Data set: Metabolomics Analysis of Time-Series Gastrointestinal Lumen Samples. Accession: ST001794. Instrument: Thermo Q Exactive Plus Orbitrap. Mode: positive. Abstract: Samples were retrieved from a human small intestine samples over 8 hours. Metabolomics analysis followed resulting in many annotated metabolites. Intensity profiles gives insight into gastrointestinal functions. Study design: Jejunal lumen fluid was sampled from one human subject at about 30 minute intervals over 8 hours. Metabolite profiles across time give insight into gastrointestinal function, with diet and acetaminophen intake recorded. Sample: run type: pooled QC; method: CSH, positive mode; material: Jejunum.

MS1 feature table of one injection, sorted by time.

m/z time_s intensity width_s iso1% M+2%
144.983 167 1.6e5 6 - -
341.318 167 1.5e5 6 - -
419.278 167 8.4e5 4 29 3
226.952 167 5.7e5 5 - -
414.323 168 3.2e5 5 25 -
356.911 168 2.1e5 3 - -
288.923 168 5.0e5 4 - -
496.423 168 2.6e5 3 27 -
278.894 168 1.9e5 3 - -
418.312 168 1.5e5 3 - -
424.898 168 1.4e5 2 - -
435.252 168 1.3e5 3 - -
220.935 168 2.6e5 3 - -
216.924 168 2.3e5 5 - -
362.928 168 1.5e5 3 - -
139.124 169 6.0e5 7 - -
358.333 169 3.3e5 2 - -
452.396 169 2.8e5 3 28 -
196.160 169 1.6e5 35 - -
343.333 169 1.8e5 2 - -
523.159 169 1.7e5 1 - -
313.275 169 1.4e5 3 - -
585.273 170 3.5e5 3 35 -
408.370 170 2.2e5 3 - -
387.183 170 1.7e5 2 - -
509.242 170 2.8e5 6 - -
515.259 170 1.7e5 4 - -
779.636 170 1.6e5 3 - -
681.507 170 1.3e5 2 - -
764.549 171 6.1e5 3 - -
441.254 171 4.5e5 5 32 -
759.537 171 2.9e5 4 - -
402.359 171 2.5e5 5 - -
320.257 171 2.2e5 6 - -
400.324 171 1.7e5 5 - -
196.181 171 1.7e5 16 - -
210.111 171 1.6e5 3 - -
167.155 171 1.6e5 61 - -
336.252 171 1.6e5 5 - -
364.343 171 1.2e5 3 - -
415.213 171 1.2e5 3 - -
737.615 171 8.0e5 2 - -
236.168 171 7.7e5 5 7 -
247.243 171 5.1e5 3 11 -
471.345 171 4.4e5 3 - -
797.548 171 4.4e5 2 48 -
493.327 171 4.2e5 3 15 -
496.342 171 3.6e5 4 20 -
675.489 171 2.9e5 3 49 -
308.296 171 2.3e5 2 - -
363.309 171 1.7e5 2 - -
437.242 172 3.6e5 3 19 19
298.275 172 3.5e5 4 - -
283.265 172 2.1e5 3 - -
1121.841 172 2.0e5 2 69 -
781.520 172 1.3e5 3 - -
214.149 172 6.1e5 11 - -
469.344 172 3.4e5 3 38 -
256.228 172 2.9e5 2 - -
254.213 172 2.6e5 2 - -
213.229 172 1.4e5 10 - -
149.024 173 3.5e5 22 - -
214.031 173 4.5e5 3 16 -
678.473 173 1.2e5 2 - -
577.229 174 1.3e5 3 - -
214.145 174 3.8e5 5 - -
417.370 174 7.1e5 2 24 -
214.035 174 5.6e5 6 13 -
163.149 174 3.5e5 3 - -
368.317 174 2.1e5 3 - -
181.159 174 2.0e5 3 - -
211.170 175 8.1e5 3 - -
175.149 175 7.9e5 3 - -
173.133 175 7.8e5 3 14 -
227.213 175 7.6e5 3 13 -
191.144 175 7.1e5 3 15 -
793.631 175 5.8e5 2 42 -
266.174 175 3.8e5 3 - -
445.402 175 3.6e5 3 22 -
214.071 175 3.1e5 33 - -
286.239 175 2.6e5 3 - -
236.163 175 2.6e5 3 - -
362.304 175 2.5e5 2 - -
214.113 175 2.0e5 5 - -
210.186 175 2.0e5 3 - -
406.295 175 1.9e5 2 - -
221.176 175 1.8e5 2 - -
131.086 175 1.5e5 2 - -
144.983 175 1.5e5 11 - -
147.117 175 1.3e5 2 - -
135.102 175 5.9e5 12 - -
266.153 175 1.3e5 2 - -
554.178 176 2.4e5 3 56 -
220.935 176 2.5e5 9 - -
284.296 176 1.7e5 3 - -
188.055 178 2.2e5 19 - -
196.180 178 1.6e5 12 - -
288.923 179 5.0e5 10 - -
430.915 179 2.0e5 9 - -
456.349 179 1.3e5 2 - -
424.898 179 1.2e5 8 - -
214.031 179 5.4e5 7 - -
214.110 179 3.0e5 15 - -
356.911 179 2.3e5 9 - -
256.228 180 2.6e5 2 - -
278.894 180 1.9e5 8 - -
198.196 180 1.4e5 13 - -
545.382 180 7.0e5 2 - -
559.398 180 6.6e5 2 27 -
574.434 180 3.8e5 2 - -
539.300 180 3.3e5 2 - -
216.924 180 2.9e5 10 - -
381.301 180 2.6e5 2 16 -
532.387 180 2.0e5 2 - -
158.965 180 1.7e5 8 - -
122.097 180 1.3e5 8 - -
198.178 181 3.0e5 41 - -
226.952 181 8.1e5 10 - -
362.928 181 2.3e5 9 - -
352.899 181 1.6e5 7 - -
420.887 181 1.2e5 7 - -
414.271 182 1.5e5 6 - -
444.382 182 8.4e5 2 - -
424.284 182 8.1e5 2 34 -
793.632 182 8.0e5 1 - -
236.163 182 2.5e5 2 - -
180.160 182 1.2e5 8 - -
388.395 182 1.2e5 2 - -
211.170 183 7.4e5 3 - -
175.149 183 7.0e5 3 18 -
208.171 183 6.3e5 3 - -
266.174 183 5.9e5 2 - -
417.371 183 5.9e5 2 27 -
173.133 183 5.1e5 3 - -
227.213 183 5.0e5 2 - -
221.176 183 4.8e5 2 - -
181.159 183 4.7e5 3 - -
163.149 183 4.4e5 3 - -
445.402 183 3.2e5 2 - -
245.176 183 2.2e5 2 - -
220.168 183 1.9e5 3 - -
771.649 183 1.8e5 2 - -
227.165 183 1.6e5 2 - -
222.184 183 1.6e5 2 - -
334.311 183 1.4e5 2 - -
210.186 183 1.4e5 3 - -
686.544 183 1.3e5 2 - -
209.178 183 1.2e5 2 - -
286.239 183 1.2e5 3 - -
191.144 183 4.4e5 3 10 -
497.242 183 3.6e5 4 - -
565.230 183 2.1e5 4 - -
328.323 183 1.9e5 2 - -
368.317 183 1.8e5 2 - -
503.259 183 1.8e5 3 - -
507.334 183 1.5e5 2 - -
752.604 183 1.4e5 2 - -
429.254 184 3.6e5 4 14 -
741.645 184 3.1e5 3 - -
642.518 184 2.0e5 2 - -
580.496 184 1.9e5 3 - -
301.196 184 1.5e5 8 - -
294.244 184 1.2e5 4 - -
718.567 184 8.2e5 2 - -
713.612 184 7.4e5 2 - -
740.549 184 5.8e5 2 - -
253.254 184 5.2e5 2 - -
140.069 184 5.0e5 3 - -
383.257 184 4.5e5 4 23 -
773.549 184 2.9e5 3 47 -
1085.842 184 2.4e5 2 67 -
271.264 184 2.2e5 2 - -
369.353 184 2.0e5 1 - -
784.688 184 1.8e5 3 66 -
336.252 184 1.7e5 4 - -
511.285 184 1.7e5 3 - -
552.405 185 7.4e5 2 32 -
236.169 185 5.0e5 4 - -
598.490 185 2.1e5 2 - -
332.296 185 2.0e5 2 - -
554.465 186 2.9e5 3 33 -
343.333 186 2.4e5 19 29 -
196.181 186 1.8e5 9 - -
341.318 186 1.7e5 15 - -
430.333 186 2.2e5 3 - -
196.162 186 1.2e5 19 - -
474.381 186 2.1e5 3 - -
446.349 187 3.3e5 3 - -
451.305 187 3.2e5 4 32 -
533.282 187 2.6e5 2 - -
187.062 187 2.6e5 7 - -
510.439 187 2.1e5 2 30 -
214.151 187 4.7e5 3 - -
509.385 187 3.8e5 2 30 -
214.071 187 2.5e5 8 - -
395.278 187 1.9e5 4 19 -
294.940 187 1.3e5 5 - -
216.924 188 3.3e5 6 - -
466.412 188 2.1e5 2 34 -
226.952 188 8.9e5 6 - -
356.911 188 2.1e5 5 - -
158.965 188 1.6e5 7 - -
214.033 189 6.2e5 8 - -
288.923 189 4.8e5 6 - -
214.145 189 3.9e5 6 - -
220.935 189 2.6e5 5 - -
422.386 189 2.1e5 2 - -
420.887 189 2.0e5 5 - -
278.894 189 1.9e5 6 - -
424.898 189 1.6e5 4 - -
435.324 189 1.6e5 5 - -
429.242 189 1.5e5 4 - -
352.899 189 1.5e5 4 - -
346.882 189 1.3e5 4 - -
430.915 189 2.4e5 5 - -
472.904 189 1.3e5 4 - -
362.928 190 2.6e5 6 - -
283.276 190 1.6e5 16 - -
438.350 190 1.3e5 6 - -
356.281 191 7.1e5 2 - -
214.036 191 5.2e5 7 - -
249.186 191 4.9e5 2 - -
557.270 191 4.8e5 2 - -
561.420 191 4.4e5 2 - -
519.373 191 3.6e5 2 - -
491.288 191 1.7e5 3 - -
531.368 191 1.3e5 3 - -
172.207 191 1.2e5 11 - -
214.147 192 6.7e5 7 - -
526.412 192 2.5e5 3 - -
496.297 192 2.1e5 2 - -
236.169 192 7.9e5 4 - -
443.350 192 5.8e5 3 - -
465.302 192 4.5e5 3 - -
844.600 192 3.4e5 3 - -
340.395 192 3.1e5 3 - -
506.272 192 2.6e5 4 - -
265.254 193 8.0e5 3 - -
483.265 193 5.2e5 4 - -
881.569 193 2.5e5 2 - -
840.641 193 6.2e5 2 66 -
460.346 193 5.6e5 3 21 -
363.254 193 4.9e5 4 21 -
1646.175 193 3.7e5 2 79 -
304.182 193 1.5e5 3 - -
619.241 193 1.3e5 5 - -
159.027 193 1.2e5 32 - -
472.402 193 4.2e5 2 - -
551.253 193 4.1e5 5 - -
350.256 193 2.5e5 8 - -
811.573 194 4.3e5 3 51 -
288.923 195 3.5e5 2 - -
226.952 195 8.8e5 3 - -
362.928 195 2.3e5 2 - -
343.333 195 2.2e5 3 - -
341.318 195 2.0e5 2 - -
220.935 195 1.6e5 2 - -
283.276 195 1.5e5 3 - -
180.160 195 1.3e5 3 - -
138.128 195 1.2e5 3 - -
352.899 195 1.2e5 2 - -
294.940 195 1.2e5 2 - -
450.360 196 2.1e5 3 - -
301.196 196 1.7e5 4 - -
359.317 196 1.4e5 2 - -
336.291 196 6.8e5 2 - -
214.075 196 4.6e5 20 - -
449.287 196 4.2e5 1 - -
158.965 196 1.8e5 3 - -
332.294 197 6.8e5 2 - -
453.321 197 4.2e5 2 - -
570.403 197 2.1e5 2 - -
607.361 197 2.0e5 2 - -
549.378 197 1.9e5 4 - -
214.068 197 1.5e5 4 - -
394.295 197 1.5e5 5 - -
320.257 197 6.1e5 4 22 -
395.216 197 4.9e5 3 21 -
210.111 197 4.0e5 4 - -
585.379 197 3.1e5 2 - -
353.268 197 2.8e5 3 - -
218.152 197 2.8e5 3 - -
804.485 197 2.2e5 2 - -
283.265 197 1.6e5 3 - -
382.206 197 1.4e5 1 - -
198.197 197 1.3e5 10 - -
321.211 198 8.9e5 2 20 -
339.222 198 8.6e5 3 22 -
631.468 198 8.2e5 3 42 -
609.485 198 6.9e5 3 43 -
282.280 198 4.8e5 5 23 -
378.210 198 4.2e5 2 - -
214.150 198 4.1e5 1 - -
125.987 198 4.1e5 2 - -
367.217 198 3.9e5 3 - -
367.283 198 3.0e5 3 14 -
380.211 198 2.8e5 2 - -
447.348 198 2.2e5 13 20 -
496.342 198 2.2e5 4 - -
220.168 198 1.9e5 2 - -
167.014 198 1.8e5 1 - -
687.420 198 1.7e5 2 - -
196.095 198 1.7e5 3 - -
582.379 198 1.7e5 3 - -
343.203 198 1.6e5 3 - -
604.359 198 1.6e5 2 - -
164.921 198 1.5e5 2 - -
524.373 198 1.5e5 5 - -
777.548 198 1.5e5 2 76 -
390.281 198 1.4e5 3 - -
503.373 198 1.2e5 2 - -
304.262 198 8.9e5 3 21 -
357.338 198 5.2e5 2 - -
415.274 198 3.6e5 5 - -
279.306 198 3.5e5 2 - -
336.252 198 3.3e5 5 13 -
318.242 198 2.6e5 5 - -
187.058 198 2.5e5 4 - -
518.324 198 2.4e5 3 - -
360.324 198 2.0e5 3 - -
405.172 198 1.6e5 3 - -
391.262 198 1.4e5 2 - -
164.931 198 1.3e5 3 - -
352.247 198 1.3e5 3 - -
300.291 198 1.3e5 3 - -
196.160 198 1.3e5 5 - -
334.237 198 1.3e5 4 - -
396.234 198 1.3e5 2 - -
489.315 198 6.7e5 2 - -
389.199 198 4.4e5 4 24 -
402.396 198 4.0e5 3 25 -
511.297 198 3.5e5 1 - -
393.237 198 3.2e5 3 - -
685.539 198 3.0e5 2 - -
407.315 198 2.8e5 2 - -
167.035 198 2.1e5 5 - -
391.316 198 2.0e5 5 - -
546.355 198 1.5e5 3 - -
572.364 198 1.2e5 3 - -
494.363 198 1.2e5 2 - -
214.101 199 8.3e5 25 - -
280.265 199 6.6e5 11 18 -
975.782 199 5.2e5 1 - -
359.317 199 4.5e5 2 - -
721.561 199 3.0e5 1 - -
376.344 199 2.7e5 2 - -
397.273 199 2.1e5 2 - -
457.187 199 2.0e5 3 - -
298.275 199 2.0e5 5 - -
576.420 199 1.9e5 2 - -
294.244 199 1.6e5 5 - -
297.263 199 1.3e5 7 - -
159.027 199 1.3e5 4 - -
341.307 199 1.3e5 5 - -
280.164 199 1.2e5 5 - -
534.373 199 3.0e5 2 48 -
158.965 199 2.7e5 12 - -
739.609 199 2.6e5 2 - -
241.174 199 2.3e5 10 - -
298.312 199 1.8e5 2 - -
121.029 199 1.6e5 4 - -
343.333 200 2.6e5 8 - -
135.102 200 5.9e5 15 8 -
596.419 201 1.7e5 2 53 -
214.064 201 1.3e5 5 - -
138.128 201 1.2e5 3 - -
301.196 201 1.5e5 8 - -
214.036 202 6.0e5 5 - -
459.417 202 4.5e5 2 35 -
256.228 202 2.4e5 2 - -
341.318 202 1.9e5 10 - -
213.229 202 1.6e5 9 - -
196.181 202 1.6e5 13 - -
214.958 202 1.5e5 6 - -
359.329 202 1.4e5 3 - -
439.353 202 1.3e5 4 - -
460.272 202 1.2e5 2 - -
220.052 202 1.2e5 12 - -
381.386 202 2.9e5 2 - -
628.198 202 2.8e5 2 61 49
218.921 202 1.7e5 10 - -
358.309 202 1.4e5 3 - -
363.291 202 1.3e5 2 - -
196.160 202 1.5e5 14 - -
259.149 203 6.1e5 164 - -
310.312 203 1.9e5 2 - -
214.113 203 1.8e5 8 - -
407.315 203 1.7e5 2 - -
214.065 203 1.3e5 2 - -
1006.723 203 1.3e5 2 - -
141.139 203 1.2e5 7 - -
196.162 205 1.3e5 10 - -
139.124 205 7.0e5 27 - -
424.899 205 1.8e5 5 - -
214.116 205 1.7e5 4 - -
805.554 205 1.4e5 3 - -
198.197 206 1.3e5 5 - -
225.197 206 1.3e5 9 - -
350.307 206 2.2e5 2 - -
779.564 206 2.0e5 2 63 -
